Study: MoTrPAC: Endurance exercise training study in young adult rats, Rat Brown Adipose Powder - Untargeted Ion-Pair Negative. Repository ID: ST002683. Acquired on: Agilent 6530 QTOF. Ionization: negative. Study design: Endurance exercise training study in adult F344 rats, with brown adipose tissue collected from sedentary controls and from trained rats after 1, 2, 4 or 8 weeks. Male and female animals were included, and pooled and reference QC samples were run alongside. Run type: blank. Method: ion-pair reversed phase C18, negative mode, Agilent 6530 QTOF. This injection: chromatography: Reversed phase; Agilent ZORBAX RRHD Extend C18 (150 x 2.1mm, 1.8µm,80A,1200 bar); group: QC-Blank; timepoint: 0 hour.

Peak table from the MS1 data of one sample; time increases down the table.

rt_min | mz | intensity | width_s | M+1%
6.39 | 245.969 | 3.1e3 | 6 | -
6.39 | 171.028 | 3.1e3 | 8 | -
6.39 | 474.054 | 2.6e3 | 4 | -
6.39 | 568.090 | 2.5e3 | 4 | -
6.39 | 483.999 | 2.5e3 | 5 | -
6.39 | 535.072 | 2.3e3 | 4 | -
6.39 | 237.923 | 2.0e3 | 4 | -
6.39 | 662.006 | 2.0e3 | 7 | -
6.41 | 248.076 | 4.3e3 | 5 | -
6.41 | 133.053 | 3.4e3 | 5 | -
6.41 | 532.982 | 2.7e3 | 12 | -
6.41 | 319.991 | 2.7e3 | 5 | -
6.41 | 477.972 | 2.5e3 | 11 | -
6.41 | 566.004 | 2.5e3 | 6 | -
6.41 | 542.011 | 2.4e3 | 4 | -
6.41 | 453.007 | 2.4e3 | 15 | -
6.41 | 367.998 | 2.3e3 | 9 | -
6.41 | 368.053 | 2.2e3 | 4 | -
6.41 | 437.961 | 2.0e3 | 7 | -
6.41 | 362.944 | 2.0e3 | 10 | -
6.41 | 602.951 | 1.9e3 | 7 | -
6.41 | 528.994 | 1.9e3 | 10 | -
6.41 | 446.908 | 1.5e3 | 14 | -
6.42 | 291.982 | 4.1e3 | 6 | -
6.42 | 620.021 | 3.5e3 | 9 | -
6.42 | 373.979 | 3.4e3 | 12 | -
6.42 | 292.010 | 3.3e3 | 7 | -
6.42 | 529.971 | 3.2e3 | 9 | -
6.42 | 614.008 | 3.1e3 | 10 | -
6.42 | 508.989 | 3.1e3 | 7 | -
6.42 | 329.017 | 2.7e3 | 9 | -
6.42 | 502.051 | 2.6e3 | 9 | -
6.42 | 404.025 | 2.4e3 | 5 | -
6.42 | 495.969 | 2.3e3 | 7 | -
6.42 | 577.958 | 2.1e3 | 6 | -
6.42 | 478.974 | 1.9e3 | 16 | -
6.42 | 511.946 | 1.8e3 | 19 | -
6.42 | 535.008 | 1.7e3 | 16 | -
6.42 | 230.871 | 1.6e3 | 8 | -
6.44 | 368.975 | 2.0e3 | 9 | -
6.44 | 473.974 | 1.9e3 | 9 | -
6.44 | 493.944 | 1.8e3 | 5 | -
6.46 | 557.971 | 1.7e3 | 25 | -
6.47 | 435.957 | 2.0e3 | 14 | -
6.47 | 424.997 | 2.0e3 | 21 | -
6.49 | 510.942 | 4.3e3 | 84 | -
6.49 | 476.142 | 3.8e3 | 44 | -
6.49 | 291.989 | 3.0e3 | 12 | -
6.49 | 545.014 | 2.8e3 | 9 | -
6.49 | 166.892 | 2.4e3 | 6 | -
6.49 | 478.881 | 2.4e3 | 28 | -
6.49 | 736.893 | 2.1e3 | 9 | -
6.49 | 198.931 | 1.8e3 | 25 | -
6.49 | 432.957 | 1.5e3 | 4 | -
6.51 | 536.913 | 3.5e3 | 9 | -
6.51 | 210.930 | 2.6e3 | 8 | -
6.51 | 552.908 | 2.6e3 | 15 | -
6.51 | 376.966 | 2.5e3 | 11 | -
6.51 | 584.940 | 2.5e3 | 6 | -
6.51 | 438.961 | 2.2e3 | 11 | -
6.51 | 514.952 | 2.2e3 | 11 | -
6.51 | 354.944 | 2.2e3 | 36 | -
6.51 | 746.966 | 2.1e3 | 8 | -
6.51 | 670.974 | 2.1e3 | 8 | -
6.51 | 460.953 | 2.0e3 | 9 | -
6.51 | 234.868 | 1.8e3 | 36 | -
6.52 | 494.933 | 4.8e3 | 32 | -
6.52 | 492.945 | 3.4e3 | 19 | -
6.52 | 538.999 | 3.1e3 | 7 | -
6.52 | 542.947 | 3.0e3 | 9 | -
6.52 | 594.917 | 2.8e3 | 25 | -
6.52 | 192.962 | 2.7e3 | 8 | -
6.52 | 638.968 | 2.6e3 | 12 | -
6.52 | 428.939 | 2.5e3 | 7 | -
6.52 | 456.938 | 2.4e3 | 5 | -
6.52 | 284.993 | 2.3e3 | 54 | -
6.52 | 267.935 | 2.3e3 | 11 | -
6.52 | 646.946 | 2.2e3 | 14 | -
6.52 | 232.977 | 2.1e3 | 32 | -
6.52 | 676.908 | 1.9e3 | 6 | -
6.52 | 652.901 | 1.8e3 | 9 | -
6.52 | 388.909 | 1.8e3 | 10 | -
6.52 | 354.948 | 1.7e3 | 9 | -
6.52 | 163.890 | 1.6e3 | 9 | -
6.52 | 788.956 | 1.5e3 | 21 | -
6.52 | 764.942 | 1.5e3 | 6 | -
6.52 | 828.965 | 1.5e3 | 7 | -
6.52 | 696.878 | 1.5e3 | 6 | -
6.54 | 574.956 | 4.3e3 | 32 | -
6.54 | 460.914 | 3.0e3 | 9 | -
6.54 | 517.957 | 3.0e3 | 50 | -
6.54 | 161.890 | 3.0e3 | 37 | -
6.54 | 624.948 | 3.0e3 | 28 | -
6.54 | 396.877 | 2.9e3 | 29 | -
6.54 | 418.965 | 2.8e3 | 9 | -
6.54 | 127.002 | 2.8e3 | 27 | -
6.54 | 602.930 | 2.6e3 | 10 | -
6.54 | 254.965 | 2.3e3 | 17 | -
6.54 | 638.882 | 2.0e3 | 8 | -
6.54 | 742.915 | 1.8e3 | 6 | -
6.54 | 483.981 | 1.8e3 | 7 | -
6.54 | 302.998 | 1.5e3 | 19 | -
6.56 | 378.910 | 3.8e3 | 16 | -
6.56 | 412.930 | 3.6e3 | 13 | -
6.56 | 458.928 | 3.0e3 | 6 | -
6.56 | 722.944 | 2.8e3 | 9 | -
6.56 | 320.971 | 2.3e3 | 6 | -
6.56 | 468.888 | 2.2e3 | 5 | -
6.56 | 448.996 | 1.9e3 | 10 | -
6.56 | 543.005 | 1.9e3 | 8 | -
6.56 | 654.881 | 1.9e3 | 14 | -
6.56 | 401.979 | 1.6e3 | 20 | -
6.56 | 720.898 | 1.6e3 | 8 | -
6.56 | 778.876 | 1.5e3 | 6 | -
6.56 | 384.923 | 1.5e3 | 8 | -
6.57 | 454.910 | 2.4e3 | 8 | -
6.57 | 486.970 | 2.3e3 | 9 | -
6.57 | 541.973 | 2.2e3 | 59 | -
6.57 | 396.979 | 1.9e3 | 12 | -
6.57 | 432.952 | 1.8e3 | 8 | -
6.57 | 660.914 | 1.8e3 | 9 | -
6.57 | 570.918 | 1.7e3 | 10 | -
6.57 | 420.935 | 1.6e3 | 5 | -
6.57 | 201.026 | 1.6e3 | 21 | -
6.57 | 590.879 | 1.5e3 | 27 | -
6.57 | 748.940 | 1.5e3 | 19 | -
6.59 | 326.979 | 3.5e3 | 31 | -
6.59 | 704.976 | 3.5e3 | 74 | -
6.59 | 506.976 | 2.9e3 | 10 | -
6.59 | 606.968 | 2.8e3 | 11 | -
6.59 | 158.891 | 2.6e3 | 32 | -
6.59 | 599.960 | 2.4e3 | 79 | -
6.59 | 502.894 | 2.3e3 | 20 | -
6.59 | 532.920 | 2.2e3 | 14 | -
6.59 | 636.900 | 2.1e3 | 9 | -
6.59 | 288.933 | 1.6e3 | 55 | -
6.61 | 418.973 | 4.5e3 | 12 | -
6.61 | 96.970 | 4.1e3 | 11 | -
6.61 | 364.968 | 3.7e3 | 9 | -
6.61 | 276.942 | 3.4e3 | 14 | -
6.61 | 553.073 | 3.2e3 | 6 | -
6.61 | 78.960 | 2.9e3 | 8 | -
6.61 | 631.007 | 2.8e3 | 8 | -
6.61 | 366.998 | 2.7e3 | 16 | -
6.61 | 194.937 | 2.4e3 | 9 | -
6.61 | 276.960 | 2.2e3 | 9 | -
6.61 | 275.986 | 2.1e3 | 6 | -
6.61 | 431.946 | 2.1e3 | 10 | -
6.61 | 568.951 | 1.7e3 | 10 | -
6.61 | 644.951 | 1.7e3 | 10 | -
6.62 | 549.004 | 4.7e3 | 10 | -
6.62 | 404.964 | 4.1e3 | 9 | -
6.62 | 369.027 | 3.9e3 | 8 | -
6.62 | 527.015 | 3.6e3 | 9 | -
6.62 | 531.092 | 3.5e3 | 5 | -
6.62 | 282.959 | 3.3e3 | 17 | -
6.62 | 238.970 | 3.2e3 | 17 | -
6.62 | 373.956 | 2.8e3 | 10 | -
6.62 | 303.046 | 2.7e3 | 6 | -
6.62 | 403.019 | 2.7e3 | 9 | -
6.62 | 563.041 | 2.6e3 | 9 | -
6.62 | 539.011 | 2.5e3 | 6 | -
6.62 | 323.004 | 2.5e3 | 5 | -
6.62 | 385.045 | 2.2e3 | 8 | -
6.62 | 244.974 | 1.9e3 | 12 | -
6.62 | 551.030 | 1.8e3 | 10 | -
6.62 | 118.969 | 1.7e3 | 11 | -
6.62 | 662.912 | 1.6e3 | 14 | -
6.62 | 713.002 | 1.5e3 | 7 | -
6.64 | 487.057 | 4.4e3 | 9 | -
6.64 | 651.064 | 4.3e3 | 7 | -
6.64 | 627.045 | 3.9e3 | 6 | -
6.64 | 193.983 | 3.7e3 | 10 | -
6.64 | 533.088 | 3.3e3 | 7 | -
6.64 | 321.016 | 3.1e3 | 7 | -
6.64 | 263.036 | 3.1e3 | 5 | -
6.64 | 363.010 | 3.1e3 | 8 | -
6.64 | 426.993 | 3.0e3 | 14 | -
6.64 | 391.068 | 2.8e3 | 8 | -
6.64 | 433.143 | 2.7e3 | 4 | -
6.64 | 431.052 | 2.4e3 | 12 | -
6.64 | 359.010 | 2.3e3 | 10 | -
6.64 | 460.929 | 2.3e3 | 6 | -
6.64 | 427.037 | 2.1e3 | 4 | -
6.64 | 674.945 | 2.0e3 | 36 | -
6.64 | 231.979 | 2.0e3 | 22 | -
6.64 | 345.034 | 1.7e3 | 7 | -
6.64 | 733.066 | 1.7e3 | 6 | -
6.64 | 702.922 | 1.7e3 | 10 | -
6.64 | 745.016 | 1.6e3 | 7 | -
6.64 | 687.031 | 1.6e3 | 7 | -
6.64 | 92.929 | 1.5e3 | 9 | -
6.66 | 131.945 | 4.7e3 | 84 | -
6.66 | 485.022 | 3.9e3 | 6 | -
6.66 | 344.997 | 3.7e3 | 6 | -
6.66 | 645.046 | 3.6e3 | 7 | -
6.66 | 465.037 | 3.4e3 | 4 | -
6.66 | 500.961 | 3.2e3 | 23 | -
6.66 | 227.059 | 2.9e3 | 6 | -
6.66 | 609.078 | 2.4e3 | 6 | -
6.66 | 420.977 | 2.4e3 | 7 | -
6.66 | 620.919 | 2.3e3 | 12 | -
6.66 | 417.983 | 2.3e3 | 25 | -
6.66 | 478.958 | 2.1e3 | 26 | -
6.66 | 621.024 | 2.1e3 | 9 | -
6.66 | 724.933 | 1.7e3 | 14 | -
6.66 | 727.048 | 1.7e3 | 6 | -
6.66 | 509.127 | 1.7e3 | 4 | -
6.66 | 509.039 | 1.6e3 | 4 | -
6.66 | 454.917 | 1.6e3 | 4 | -
6.67 | 402.974 | 3.3e3 | 26 | -
6.67 | 542.965 | 2.4e3 | 4 | -
6.67 | 686.979 | 2.1e3 | 5 | -
6.67 | 345.277 | 2.1e3 | 29 | -
6.69 | 412.930 | 3.7e3 | 20 | -
6.69 | 420.889 | 2.2e3 | 5 | -
6.69 | 610.902 | 2.1e3 | 15 | -
6.71 | 388.030 | 2.6e3 | 30 | -
6.71 | 734.899 | 2.0e3 | 14 | -
6.71 | 614.977 | 1.9e3 | 21 | -
6.71 | 764.933 | 1.9e3 | 5 | -
6.72 | 658.935 | 3.7e3 | 29 | -
6.72 | 370.931 | 3.3e3 | 29 | -
6.72 | 682.950 | 3.2e3 | 62 | -
6.72 | 192.960 | 2.9e3 | 16 | -
6.72 | 276.955 | 2.3e3 | 6 | -
6.72 | 450.921 | 2.2e3 | 22 | -
6.72 | 128.950 | 2.2e3 | 83 | -
6.72 | 435.953 | 2.1e3 | 8 | -
6.72 | 550.892 | 2.1e3 | 10 | -
6.72 | 475.971 | 2.0e3 | 26 | -
6.72 | 368.922 | 1.9e3 | 56 | -
6.72 | 483.985 | 1.9e3 | 9 | -
6.72 | 632.878 | 1.8e3 | 12 | -
6.72 | 414.928 | 1.8e3 | 15 | -
6.74 | 366.997 | 3.4e3 | 31 | -
6.74 | 500.954 | 3.0e3 | 11 | -
6.74 | 502.938 | 2.9e3 | 10 | -
6.74 | 594.924 | 2.8e3 | 15 | -
6.74 | 552.902 | 2.7e3 | 12 | -
6.74 | 194.959 | 2.6e3 | 26 | -
6.74 | 526.960 | 2.6e3 | 42 | -
6.74 | 584.944 | 2.5e3 | 10 | -
6.74 | 212.924 | 2.3e3 | 28 | -
6.74 | 448.996 | 2.3e3 | 5 | -
6.74 | 336.969 | 2.2e3 | 22 | -
6.74 | 160.890 | 2.1e3 | 25 | -
6.74 | 490.157 | 2.1e3 | 43 | -
6.74 | 556.881 | 1.9e3 | 15 | -
6.74 | 670.878 | 1.9e3 | 9 | -
6.74 | 506.881 | 1.7e3 | 8 | -
6.76 | 558.952 | 4.8e3 | 27 | -
6.76 | 374.929 | 4.0e3 | 20 | -
6.76 | 300.983 | 4.0e3 | 26 | -
6.76 | 202.988 | 3.5e3 | 50 | -
6.76 | 460.916 | 3.4e3 | 11 | -
6.76 | 212.946 | 3.2e3 | 26 | -
6.76 | 636.889 | 2.7e3 | 12 | -
6.76 | 718.903 | 2.6e3 | 8 | -
6.76 | 544.930 | 2.6e3 | 8 | -
6.76 | 578.917 | 2.5e3 | 24 | -
6.76 | 470.902 | 2.1e3 | 22 | -
6.76 | 720.893 | 1.9e3 | 14 | -
6.76 | 420.897 | 1.9e3 | 5 | -
6.76 | 547.991 | 1.8e3 | 39 | -
6.76 | 736.888 | 1.8e3 | 10 | -
6.76 | 322.968 | 1.7e3 | 17 | -
6.76 | 758.914 | 1.6e3 | 14 | -
6.76 | 410.984 | 1.6e3 | 8 | -
6.77 | 616.936 | 4.5e3 | 51 | -
6.77 | 700.927 | 4.1e3 | 27 | -
6.77 | 352.949 | 4.0e3 | 40 | -
6.77 | 592.939 | 3.5e3 | 29 | -
6.77 | 566.971 | 3.1e3 | 29 | -
6.77 | 410.937 | 3.1e3 | 29 | -
6.77 | 606.964 | 2.9e3 | 10 | -
6.77 | 418.960 | 2.8e3 | 9 | -
6.77 | 512.924 | 2.6e3 | 17 | -
6.77 | 384.149 | 2.4e3 | 25 | -
6.77 | 360.969 | 2.4e3 | 32 | -
6.77 | 746.962 | 2.3e3 | 30 | -
6.77 | 254.966 | 2.2e3 | 17 | -
6.77 | 183.006 | 2.1e3 | 22 | -
6.77 | 450.969 | 2.0e3 | 14 | -
6.77 | 550.947 | 1.9e3 | 10 | -
6.77 | 528.907 | 1.8e3 | 14 | -
6.77 | 678.876 | 1.7e3 | 4 | -
6.77 | 535.920 | 1.6e3 | 17 | -
6.79 | 680.962 | 4.7e3 | 81 | -
6.79 | 562.984 | 4.7e3 | 30 | -
6.79 | 618.921 | 4.7e3 | 27 | 28
6.79 | 616.929 | 4.5e3 | 7 | -
6.79 | 662.990 | 4.3e3 | 84 | -
6.79 | 536.918 | 4.2e3 | 29 | -
6.79 | 490.986 | 4.1e3 | 31 | -
6.79 | 394.962 | 4.0e3 | 33 | -
6.79 | 642.940 | 3.6e3 | 26 | -
6.79 | 210.928 | 3.4e3 | 33 | -
6.79 | 634.915 | 3.1e3 | 28 | -
6.79 | 593.020 | 3.1e3 | 30 | -
6.79 | 416.935 | 3.1e3 | 29 | -
6.79 | 620.908 | 3.0e3 | 12 | -
6.79 | 564.965 | 3.0e3 | 20 | -
6.79 | 376.925 | 3.0e3 | 31 | -
6.79 | 512.929 | 3.0e3 | 15 | -
6.79 | 706.949 | 2.9e3 | 28 | -
6.79 | 238.971 | 2.8e3 | 27 | -
6.79 | 610.909 | 2.6e3 | 11 | -
6.79 | 532.925 | 2.6e3 | 44 | -
6.79 | 694.899 | 2.4e3 | 13 | -
6.79 | 572.989 | 2.4e3 | 56 | -
6.79 | 542.945 | 2.4e3 | 14 | -
6.79 | 265.009 | 2.4e3 | 54 | -
6.79 | 384.922 | 2.3e3 | 14 | -
6.79 | 724.943 | 2.2e3 | 28 | -
6.79 | 782.928 | 2.2e3 | 29 | -
6.79 | 316.950 | 2.2e3 | 32 | -
6.79 | 314.873 | 2.1e3 | 27 | -
6.79 | 608.964 | 2.1e3 | 11 | -
6.79 | 614.907 | 2.0e3 | 9 | -
6.79 | 702.908 | 2.0e3 | 9 | -
6.79 | 806.938 | 1.9e3 | 8 | -
6.79 | 486.974 | 1.9e3 | 10 | -
6.79 | 570.909 | 1.9e3 | 11 | -
6.79 | 420.933 | 1.8e3 | 7 | -
6.79 | 676.909 | 1.8e3 | 12 | -
6.79 | 692.918 | 1.8e3 | 31 | -
6.79 | 218.980 | 1.7e3 | 30 | -
6.79 | 955.971 | 1.7e3 | 18 | -
6.79 | 776.897 | 1.5e3 | 18 | -
6.79 | 514.853 | 1.5e3 | 10 | -
6.79 | 816.903 | 1.5e3 | 12 | -
6.81 | 582.961 | 4.4e3 | 32 | -
6.81 | 664.961 | 4.4e3 | 29 | -
6.81 | 484.973 | 3.6e3 | 61 | -
6.81 | 232.870 | 3.5e3 | 33 | -
6.81 | 588.980 | 3.2e3 | 30 | -
6.81 | 646.963 | 3.1e3 | 24 | -
6.81 | 710.994 | 2.7e3 | 80 | -
6.81 | 612.899 | 2.7e3 | 11 | -
6.81 | 301.007 | 2.7e3 | 19 | -
6.81 | 670.980 | 2.4e3 | 29 | -
6.81 | 543.006 | 2.3e3 | 12 | -
6.81 | 270.943 | 2.1e3 | 27 | -
6.81 | 740.921 | 2.0e3 | 7 | -
6.81 | 623.977 | 2.0e3 | 65 | -
6.81 | 513.954 | 1.7e3 | 26 | -
6.81 | 432.956 | 1.6e3 | 21 | -
6.81 | 804.938 | 1.6e3 | 4 | -
6.81 | 369.156 | 1.6e3 | 67 | -
6.81 | 714.865 | 1.6e3 | 6 | -
6.81 | 437.963 | 1.6e3 | 10 | -
6.81 | 214.900 | 1.5e3 | 10 | -
6.82 | 399.985 | 3.7e3 | 28 | -
6.82 | 438.966 | 3.5e3 | 33 | -
6.82 | 142.021 | 3.4e3 | 27 | -
6.82 | 540.924 | 2.8e3 | 8 | -
6.82 | 702.920 | 2.6e3 | 8 | -
6.82 | 716.926 | 2.6e3 | 16 | -
6.82 | 626.933 | 2.5e3 | 12 | -
6.82 | 356.967 | 2.2e3 | 42 | -
6.82 | 742.916 | 2.2e3 | 15 | -
6.82 | 514.955 | 2.0e3 | 8 | -
6.82 | 500.106 | 1.9e3 | 23 | -
6.82 | 388.909 | 1.9e3 | 13 | -
6.84 | 458.962 | 4.7e3 | 12 | -
6.84 | 103.041 | 2.1e3 | 29 | -
6.84 | 276.941 | 2.0e3 | 27 | -
6.84 | 650.934 | 1.8e3 | 21 | -
6.84 | 798.932 | 1.5e3 | 7 | -
6.86 | 173.014 | 4.2e3 | 29 | -
6.86 | 424.990 | 2.0e3 | 4 | -
6.86 | 272.938 | 1.8e3 | 11 | -
6.87 | 175.963 | 2.3e3 | 45 | -
6.87 | 320.967 | 1.8e3 | 10 | -
6.87 | 174.993 | 1.5e3 | 44 | -
6.87 | 511.944 | 1.5e3 | 10 | -
6.91 | 239.947 | 2.7e3 | 57 | -
6.91 | 579.913 | 1.8e3 | 35 | -
6.91 | 585.939 | 1.6e3 | 5 | -
6.91 | 361.941 | 1.6e3 | 17 | -
6.91 | 568.959 | 1.6e3 | 8 | -
6.92 | 401.955 | 3.1e3 | 6 | -
6.92 | 237.973 | 2.7e3 | 11 | -
6.92 | 455.014 | 1.8e3 | 19 | -
6.94 | 204.905 | 1.8e3 | 11 | -
6.94 | 422.935 | 1.5e3 | 9 | -
6.94 | 631.961 | 1.5e3 | 5 | -
6.96 | 525.946 | 2.7e3 | 16 | -
6.96 | 578.926 | 1.8e3 | 6 | -
6.96 | 461.940 | 1.8e3 | 8 | -
6.96 | 446.915 | 1.6e3 | 11 | -
6.97 | 395.943 | 2.5e3 | 12 | -
6.97 | 418.974 | 1.9e3 | 18 | -
6.97 | 522.900 | 1.7e3 | 16 | -
6.99 | 337.953 | 2.5e3 | 50 | -
6.99 | 219.004 | 1.8e3 | 10 | -
6.99 | 538.913 | 1.5e3 | 8 | -
6.99 | 418.935 | 1.5e3 | 7 | -
7.01 | 220.996 | 2.9e3 | 50 | -
